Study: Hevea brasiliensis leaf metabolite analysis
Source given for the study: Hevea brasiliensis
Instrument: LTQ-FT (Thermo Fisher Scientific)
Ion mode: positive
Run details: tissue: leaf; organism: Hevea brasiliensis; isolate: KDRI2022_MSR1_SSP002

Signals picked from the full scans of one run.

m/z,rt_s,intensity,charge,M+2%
309.999,2300,4.0e4,1,-
235.181,2303,1.2e5,-,-
605.200,2303,5.3e4,1,27
607.216,2306,7.4e4,1,5
833.301,2313,6.3e4,1,14
380.032,2313,4.2e4,-,-
376.038,2315,1.6e5,-,-
479.189,2316,5.3e4,1,-
380.032,2329,5.0e4,1,-
235.181,2333,1.4e5,-,-
309.998,2333,6.0e4,-,-
607.216,2333,5.2e4,1,-
235.181,2339,1.3e5,1,-
376.038,2340,2.0e5,1,-
380.032,2340,4.9e4,-,-
235.181,2346,9.4e4,-,-
380.032,2357,4.9e4,-,-
469.354,2367,3.8e4,-,-
235.181,2369,1.2e5,1,2
308.001,2369,6.0e4,1,92
376.038,2370,1.9e5,1,87
380.032,2370,5.8e4,1,10
376.029,2370,4.7e4,-,-
810.902,2370,4.1e4,-,-
235.181,2372,1.1e5,1,2
235.181,2383,9.4e4,-,-
235.181,2390,8.0e4,-,-
309.998,2401,3.9e4,-,-
380.032,2405,5.2e4,-,-
380.032,2411,4.4e4,1,-
235.181,2418,8.6e4,1,-
309.998,2419,5.4e4,1,34
380.032,2421,4.4e4,-,-
235.181,2425,1.1e5,-,-
235.181,2428,1.0e5,-,-
235.179,2428,4.9e4,-,-
235.181,2458,8.2e4,1,-
309.998,2461,3.8e4,-,-
235.178,2473,4.7e4,-,-
235.181,2479,1.1e5,-,-
309.998,2479,5.4e4,-,-
380.032,2479,4.2e4,1,-
380.032,2488,4.7e4,-,-
309.998,2489,4.2e4,-,-
235.181,2497,1.1e5,1,-
380.032,2506,3.7e4,1,-
235.181,2514,8.5e4,-,-
353.269,2524,1.1e5,1,-
358.164,2524,3.9e4,-,-
694.402,2526,1.1e6,1,8
694.370,2526,3.0e5,1,6
694.389,2526,2.1e5,1,6
699.345,2526,1.3e5,1,10
677.364,2526,1.1e5,1,-
696.349,2526,8.9e4,2,-
347.192,2526,6.8e4,2,-
347.201,2526,5.6e4,2,-
349.670,2526,5.1e4,-,-
1353.743,2526,5.0e4,1,-
699.374,2526,4.9e4,1,10
338.688,2526,4.1e4,-,-
1285.650,2526,3.6e4,1,28
699.357,2528,8.3e5,1,9
677.376,2528,7.4e5,1,5
659.365,2528,3.0e5,1,8
699.325,2528,2.2e5,1,8
1375.724,2528,2.1e5,1,30
1370.769,2528,2.0e5,1,32
677.344,2528,1.2e5,1,5
497.311,2528,1.1e5,1,-
515.322,2528,8.5e4,1,-
1034.534,2528,5.1e4,2,-
761.328,2531,4.6e4,-,-
376.038,2541,1.5e5,1,-
380.032,2541,4.4e4,-,-
409.162,2546,5.4e4,1,-
404.207,2546,4.3e4,1,-
235.181,2547,8.5e4,1,-
599.410,2547,7.9e4,1,7
308.001,2550,4.7e4,-,-
694.402,2553,1.4e5,1,7
699.357,2553,1.3e5,1,9
677.375,2553,5.7e4,1,7
235.181,2555,7.5e4,-,-
271.188,2571,1.0e5,1,-
380.032,2597,3.7e4,1,-
235.181,2598,9.2e4,1,-
235.177,2600,4.3e4,-,-
235.181,2609,8.8e4,-,-
701.373,2610,1.8e5,1,6
696.417,2610,1.6e5,1,9
679.390,2610,5.8e4,1,8
701.340,2610,3.5e4,1,6
235.181,2613,7.1e4,-,-
701.360,2613,3.7e4,1,-
235.181,2664,8.5e4,1,-
677.373,2682,1.1e5,1,5
672.417,2682,1.1e5,1,8
677.362,2682,4.5e4,1,-
655.391,2682,4.2e4,1,5
537.303,2695,2.9e5,1,6
532.348,2696,7.7e5,1,3
497.311,2696,2.1e5,1,-
515.322,2696,1.1e5,1,-
1029.638,2696,6.2e4,1,18
1051.620,2698,3.6e5,1,27
1046.664,2698,1.9e5,1,20
1051.592,2698,6.3e4,1,28
1051.545,2698,5.7e4,1,30
1046.592,2698,3.9e4,1,16
1046.637,2698,3.8e4,1,14
497.295,2698,3.7e4,1,-
538.307,2700,2.0e5,1,-
353.269,2700,1.6e5,1,-
532.329,2700,1.2e5,1,2
1123.597,2700,8.0e4,1,24
537.284,2700,7.5e4,1,4
1051.656,2700,3.5e4,1,-
235.181,2711,6.9e4,-,-
235.181,2719,8.5e4,1,-
309.998,2719,4.0e4,1,-
235.181,2724,6.1e4,1,-
308.001,2724,3.8e4,-,-
698.433,2728,1.6e5,1,8
703.388,2728,1.3e5,1,9
698.421,2728,3.9e4,1,-
235.181,2747,6.8e4,1,-
376.038,2754,7.3e4,-,-
235.181,2759,6.5e4,-,-
235.181,2774,6.1e4,-,-
534.364,2797,3.8e4,1,-
235.181,2805,4.6e4,1,-
1123.680,2849,2.1e5,1,25
309.998,2849,3.6e4,1,29
378.035,2851,4.1e4,-,-
235.181,2891,3.6e4,1,-
235.181,2905,4.2e4,1,-
235.181,2921,4.8e4,1,-
235.181,2959,4.2e4,-,-
376.038,2962,5.4e4,-,-
235.181,2975,4.8e4,1,-
376.038,2975,4.7e4,1,-
235.180,2994,4.1e4,1,-
308.001,3004,7.3e4,1,106
304.641,3090,5.2e4,2,-
1101.698,3156,7.8e4,1,26
609.281,3158,6.9e5,1,6
810.417,3158,2.8e5,2,-
609.257,3158,1.4e5,1,5
810.373,3158,8.8e4,2,-
609.272,3158,8.7e4,-,-
810.401,3158,8.4e4,-,-
821.408,3158,3.9e4,2,-
810.902,3169,7.3e4,2,-
